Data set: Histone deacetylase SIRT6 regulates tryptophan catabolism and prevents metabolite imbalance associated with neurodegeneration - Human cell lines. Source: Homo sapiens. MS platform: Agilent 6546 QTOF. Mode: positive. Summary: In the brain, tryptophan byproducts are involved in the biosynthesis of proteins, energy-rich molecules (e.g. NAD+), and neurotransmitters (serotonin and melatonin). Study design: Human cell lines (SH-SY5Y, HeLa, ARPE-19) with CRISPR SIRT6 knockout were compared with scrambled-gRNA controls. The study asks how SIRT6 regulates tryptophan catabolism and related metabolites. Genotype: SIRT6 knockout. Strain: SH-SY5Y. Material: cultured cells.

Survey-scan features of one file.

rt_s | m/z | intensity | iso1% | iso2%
682 | 224.146 | 1.2e5 | 19 | -
682 | 261.112 | 2.6e4 | - | -
684 | 198.185 | 1.2e5 | - | -
684 | 214.253 | 7.2e4 | 20 | -
684 | 283.094 | 6.1e4 | - | -
684 | 306.170 | 3.9e4 | - | -
684 | 278.138 | 2.7e4 | - | -
686 | 387.321 | 3.5e4 | - | -
689 | 255.159 | 4.3e4 | - | -
689 | 194.152 | 4.3e4 | - | -
689 | 228.268 | 4.0e4 | - | -
689 | 277.141 | 2.1e4 | - | -
689 | 311.184 | 1.8e4 | - | -
690 | 265.141 | 7.5e4 | - | -
690 | 294.240 | 2.5e4 | - | -
690 | 243.159 | 2.3e4 | - | -
691 | 61.007 | 8.0e4 | - | -
691 | 184.169 | 7.7e4 | - | -
691 | 167.013 | 5.2e4 | - | -
692 | 223.063 | 9.0e4 | - | -
692 | 315.214 | 7.0e4 | 18 | -
692 | 82.022 | 2.6e4 | - | -
694 | 61.039 | 9.6e4 | - | -
694 | 710.362 | 2.1e4 | - | -
695 | 355.245 | 6.6e4 | - | -
695 | 952.465 | 2.2e4 | 78 | -
696 | 930.482 | 7.2e4 | - | -
696 | 613.330 | 5.8e4 | - | -
696 | 333.263 | 2.4e4 | - | -
696 | 229.191 | 2.4e4 | - | -
696 | 251.172 | 2.3e4 | - | -
697 | 65.013 | 4.4e4 | - | -
697 | 268.154 | 2.6e4 | - | -
697 | 296.185 | 2.5e4 | - | -
699 | 251.125 | 6.8e4 | - | -
699 | 941.976 | 5.2e4 | - | -
699 | 704.358 | 3.7e4 | 37 | -
700 | 930.984 | 7.0e4 | - | -
700 | 409.179 | 2.3e4 | - | -
701 | 249.206 | 7.9e4 | 17 | -
